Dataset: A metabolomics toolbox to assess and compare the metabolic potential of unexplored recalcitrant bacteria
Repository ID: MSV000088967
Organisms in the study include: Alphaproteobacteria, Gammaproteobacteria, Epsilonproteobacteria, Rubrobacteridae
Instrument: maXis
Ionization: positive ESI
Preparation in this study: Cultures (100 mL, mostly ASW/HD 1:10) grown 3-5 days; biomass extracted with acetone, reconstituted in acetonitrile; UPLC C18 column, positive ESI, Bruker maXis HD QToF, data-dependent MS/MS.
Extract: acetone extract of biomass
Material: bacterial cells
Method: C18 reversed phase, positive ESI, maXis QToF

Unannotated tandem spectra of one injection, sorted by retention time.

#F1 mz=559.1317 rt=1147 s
Tall: [559.3452; 559.1315]

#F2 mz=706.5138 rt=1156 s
Tall: [706.5051; 442.2605; 424.2495; 178.0145]
Medium: [443.2623; 425.2535; 160.0042]
Short: [704.4760; 444.2555; 426.2484; 115.0866; 70.0652]

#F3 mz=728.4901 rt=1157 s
Tall: [728.4873]
Medium: [576.5067; 575.5034; 446.2312]
Short: [447.2363]

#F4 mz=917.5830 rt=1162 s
Tall: [917.5826]
Short: [915.6017; 716.4904]

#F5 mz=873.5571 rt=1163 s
Tall: [873.5551]
Short: [871.5778]

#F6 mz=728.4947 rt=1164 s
Tall: [728.4874]
Medium: [575.5031; 446.2311]
Short: [576.5078; 447.2343]

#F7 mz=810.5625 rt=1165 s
Tall: [753.5254; 752.5223; 204.0400]
Medium: [754.5280; 669.4487; 571.4713; 262.0821; 120.9662; 84.0810]
Short: [810.5641; 792.5533; 670.4516; 195.0040; 95.0857]

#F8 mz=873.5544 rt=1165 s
Tall: [873.5554]
Short: [871.5686]

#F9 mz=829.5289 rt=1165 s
Tall: [829.5293]
Medium: [774.5061]
Short: [773.6018]

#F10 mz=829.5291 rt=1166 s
Tall: [829.5297]
Medium: [774.5016]
Short: [827.5464]

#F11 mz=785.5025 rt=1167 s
Tall: [785.5034; 549.4887; 240.1003; 182.0581]
Medium: [184.0739]
Short: [728.4860; 716.4833; 550.4921; 95.0856]

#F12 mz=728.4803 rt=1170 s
Tall: [728.4880]
Medium: [575.5050; 446.2321]
Short: [576.5082; 447.2350]

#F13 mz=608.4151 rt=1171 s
Tall: [608.4140]
Medium: [420.2725; 381.2618]
Short: [250.1424]

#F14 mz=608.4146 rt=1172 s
Tall: [608.4144]
Medium: [420.2732; 381.2622]
Short: [421.2768; 382.2655; 250.1420]

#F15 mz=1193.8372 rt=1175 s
Tall: [609.4177; 608.4146]
Medium: [420.2730; 250.1412]
Short: [610.4200; 421.2764; 381.2616]

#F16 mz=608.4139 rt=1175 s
Tall: [608.4137]
Medium: [420.2731; 381.2624]
Short: [422.2793; 421.2766; 382.2657; 327.2286; 251.1452; 250.1419; 211.1310]

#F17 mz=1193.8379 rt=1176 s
Tall: [608.4142]
Medium: [609.4172; 420.2723; 250.1423]
Short: [610.4196; 421.2767; 381.2614]

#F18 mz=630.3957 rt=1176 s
Tall: [630.3959]
Medium: [628.4488; 627.9456; 442.2550; 272.1238; 156.0331]
Short: [443.2569; 376.2507; 327.2281; 273.1282; 233.1122; 228.1580; 138.0224; 62.9817]

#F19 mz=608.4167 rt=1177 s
Tall: [608.4137]
Medium: [420.2731; 381.2622]
Short: [422.2785; 421.2768; 383.2682; 382.2661; 327.2280; 251.1450; 250.1422; 211.1308]

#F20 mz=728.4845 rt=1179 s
Tall: [728.4885]
Medium: [575.5045; 446.2320]
Short: [576.5074; 447.2367]

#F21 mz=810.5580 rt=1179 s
Tall: [753.5231; 752.5206; 204.0398]
Medium: [754.5269; 669.4454; 575.5022; 571.4706; 262.0813; 195.0042; 120.9664; 84.0809]
Short: [792.5494; 240.0998; 182.0583]

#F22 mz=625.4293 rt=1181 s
Tall: [625.4301]

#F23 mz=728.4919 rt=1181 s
Tall: [728.4875]
Medium: [575.5049; 446.2322]
Short: [576.5074; 447.2354]

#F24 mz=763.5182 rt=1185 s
Tall: [763.5188]
Short: [705.6145; 507.2780]

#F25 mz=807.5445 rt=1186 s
Tall: [807.5449]
Short: [752.5217; 551.3057; 124.0873]

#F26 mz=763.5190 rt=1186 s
Tall: [763.5183]
Short: [507.2784]

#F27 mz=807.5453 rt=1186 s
Tall: [807.5441]
Short: [752.5205; 551.3044]

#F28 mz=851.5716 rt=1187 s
Tall: [851.5703]
Short: [595.3297]

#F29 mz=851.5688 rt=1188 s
Tall: [851.5711]
Short: [595.3301]

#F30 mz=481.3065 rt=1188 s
Tall: [481.3067]
Short: [284.2669; 283.2643; 133.0863; 89.0599]

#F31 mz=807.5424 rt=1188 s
Tall: [807.5449]
Short: [752.5196; 551.3036]

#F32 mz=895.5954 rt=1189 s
Tall: [895.5979]
Short: [639.3587]

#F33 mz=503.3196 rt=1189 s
Tall: [503.3199]
Short: [501.3743; 284.2668; 283.2646; 133.0864]

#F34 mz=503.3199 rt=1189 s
Tall: [503.3201]
Short: [284.2684; 283.2645; 89.0602]

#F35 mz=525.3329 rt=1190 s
Tall: [525.3330]
Short: [284.2669; 283.2642; 89.0606]

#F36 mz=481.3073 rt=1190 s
Tall: [481.3069]
Short: [284.2682; 283.2640]

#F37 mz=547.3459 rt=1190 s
Tall: [547.3467]
Short: [545.4027; 284.2676; 283.2642; 89.0600]

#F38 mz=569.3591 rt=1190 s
Tall: [569.3591]
Short: [284.2672; 283.2637; 89.0594]

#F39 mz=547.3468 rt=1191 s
Tall: [547.3461]
Short: [284.2681; 283.2638]

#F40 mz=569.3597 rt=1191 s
Tall: [569.3586]
Short: [283.2636]

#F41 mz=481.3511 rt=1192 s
Tall: [481.3510]
Short: [283.2640]

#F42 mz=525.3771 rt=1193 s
Tall: [525.3763]
Medium: [525.3320]
Short: [525.8344]

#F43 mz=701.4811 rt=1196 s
Tall: [701.4811]
Short: [701.8448]

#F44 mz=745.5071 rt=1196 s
Tall: [745.5076]
Short: [535.2724; 463.2507]

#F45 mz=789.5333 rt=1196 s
Tall: [789.5343]
Short: [579.2988; 507.2782]

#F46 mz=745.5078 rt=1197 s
Tall: [745.5082]
Short: [535.2733; 463.2517]

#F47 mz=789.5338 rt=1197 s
Tall: [789.5345]
Short: [579.2991; 507.2781]

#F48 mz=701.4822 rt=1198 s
Tall: [701.4818]
Short: [701.8459]

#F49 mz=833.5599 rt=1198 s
Tall: [833.5606]
Short: [623.3242; 551.3038]

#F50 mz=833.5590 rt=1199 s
Tall: [833.5602]
Short: [623.3254; 551.3033]

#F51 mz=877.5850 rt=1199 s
Tall: [877.5859]
Short: [667.3517; 596.3323; 595.3295]

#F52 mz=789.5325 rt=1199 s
Tall: [789.5339]
Short: [579.2992; 507.2768]

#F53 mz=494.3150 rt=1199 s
Tall: [494.3145]
Short: [310.2835; 309.2798; 177.1122; 133.0861; 89.0600]

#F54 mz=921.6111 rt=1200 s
Tall: [921.6131]
Short: [711.3781; 639.3570]

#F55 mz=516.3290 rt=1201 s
Tall: [516.3282]
Short: [310.2829; 309.2799; 133.0863; 89.0600]

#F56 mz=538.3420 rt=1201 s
Tall: [538.3412]
Short: [310.2836; 309.2800; 133.0866; 89.0600]

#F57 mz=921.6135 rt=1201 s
Tall: [921.6136]
Short: [711.3793; 640.3613; 639.3572]

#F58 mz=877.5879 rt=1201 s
Tall: [877.5863]
Short: [667.3514; 595.3308]

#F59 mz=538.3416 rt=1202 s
Tall: [538.3412]
Short: [310.2840; 309.2804; 133.0867; 89.0600]

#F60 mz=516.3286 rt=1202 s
Tall: [516.3281]
Short: [310.2832; 309.2798; 133.0864; 89.0597]
